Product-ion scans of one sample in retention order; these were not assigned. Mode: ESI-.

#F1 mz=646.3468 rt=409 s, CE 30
105.614 6
139.585 7
209.867 7
299.478 6
564.345 100
565.345 15

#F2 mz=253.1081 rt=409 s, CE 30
126.836 25
209.155 100

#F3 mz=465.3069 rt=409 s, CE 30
59.014 100
61.988 64
67.019 25
265.977 25

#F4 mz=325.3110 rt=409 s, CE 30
220.983 26
325.313 100

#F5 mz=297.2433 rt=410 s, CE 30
87.009 7
297.243 100

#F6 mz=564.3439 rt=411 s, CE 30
61.988 1
230.975 1
262.807 1
564.344 100

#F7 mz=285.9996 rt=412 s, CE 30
59.014 100
70.987 43

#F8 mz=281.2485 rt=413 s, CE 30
281.141 1
281.165 1
281.182 1
281.249 100
281.312 1
281.330 1

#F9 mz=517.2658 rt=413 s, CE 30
59.014 20
82.077 9
159.084 100
452.231 10

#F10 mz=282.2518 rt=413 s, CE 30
114.947 7
116.052 6
122.889 7
282.251 100

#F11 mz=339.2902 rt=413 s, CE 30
141.824 100
185.780 85
319.759 90

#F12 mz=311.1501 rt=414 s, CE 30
90.981 81
98.012 80
223.208 100

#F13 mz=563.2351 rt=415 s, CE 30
99.999 8
158.975 9
241.081 8
319.771 8
503.213 100
504.225 10

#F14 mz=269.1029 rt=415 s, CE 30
119.162 90
143.072 100

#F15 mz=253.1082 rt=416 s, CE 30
59.014 27
65.020 25
66.095 29
209.155 100

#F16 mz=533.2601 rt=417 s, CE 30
60.307 65
70.729 62
86.054 53
95.144 55
137.542 64
138.929 56
245.426 49
296.501 53
361.134 100

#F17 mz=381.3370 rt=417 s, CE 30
55.967 17
70.007 17
217.003 43
381.342 100

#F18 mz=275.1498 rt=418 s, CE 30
59.014 63
80.048 32
143.072 43
275.152 100

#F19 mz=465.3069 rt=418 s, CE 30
59.014 100
61.988 51
151.085 30
202.035 30
209.767 28
328.921 26
405.286 37

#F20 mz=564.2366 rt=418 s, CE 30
59.870 14
130.189 16
177.329 15
214.428 13
504.216 100

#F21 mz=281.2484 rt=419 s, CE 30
199.099 1
281.249 100

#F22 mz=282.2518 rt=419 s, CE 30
59.014 8
87.009 8
201.026 8
282.252 100

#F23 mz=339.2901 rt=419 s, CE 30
189.175 100
196.367 90

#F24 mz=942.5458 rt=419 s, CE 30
141.017 100
184.781 6
355.128 6
782.462 7

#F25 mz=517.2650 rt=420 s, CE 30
59.014 100
76.041 71
124.934 63
147.876 72
394.804 66

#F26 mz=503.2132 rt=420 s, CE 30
55.979 14
59.014 29
159.038 14
292.916 14
503.212 100

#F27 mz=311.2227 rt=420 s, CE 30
177.050 48
311.222 100

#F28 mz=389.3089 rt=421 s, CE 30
59.014 100
150.878 7
329.161 7

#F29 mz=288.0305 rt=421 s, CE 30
59.014 100
67.087 2
185.963 4
203.972 11
227.973 16
228.981 6

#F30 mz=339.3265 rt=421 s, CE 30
112.919 100
135.133 93
161.980 84
218.907 84
229.926 93

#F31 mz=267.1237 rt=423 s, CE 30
75.988 76
238.925 100

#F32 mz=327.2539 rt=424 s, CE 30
59.014 53
109.989 26
113.062 35
208.972 25
309.208 28
309.247 33
327.256 100

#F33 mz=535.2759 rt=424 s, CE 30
70.036 75
78.447 100
103.121 79
171.907 84

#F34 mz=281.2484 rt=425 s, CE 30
281.140 1
281.183 1
281.249 100
281.330 1

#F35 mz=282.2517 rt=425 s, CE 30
136.596 9
148.948 9
172.578 8
201.076 8
282.253 100

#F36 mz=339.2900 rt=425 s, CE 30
59.013 15
326.781 13
339.285 100

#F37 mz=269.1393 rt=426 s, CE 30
61.044 100

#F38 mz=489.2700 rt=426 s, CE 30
59.014 100
87.008 58
104.958 52
113.061 49
403.425 60
453.196 53

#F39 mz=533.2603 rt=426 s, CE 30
65.466 76
68.448 83
80.056 89
83.540 83
112.473 79
339.450 100
431.034 99

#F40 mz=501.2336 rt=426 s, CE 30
59.014 100
62.370 44
80.718 40
98.742 42
106.827 50
282.690 43
390.144 45

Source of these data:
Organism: Caenorhabditis elegans
Acquired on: Thermo Orbitrap ID-X Tribrid
Run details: material: whole worms (day 1 adults); time: day 1 adult; medium: NGM plates with OP50, 51 mM NaCl; method: negative mode lipidomics, C18; genotype: osm-8(dr170) mutant; sample source: C.Elegans tissue
Title: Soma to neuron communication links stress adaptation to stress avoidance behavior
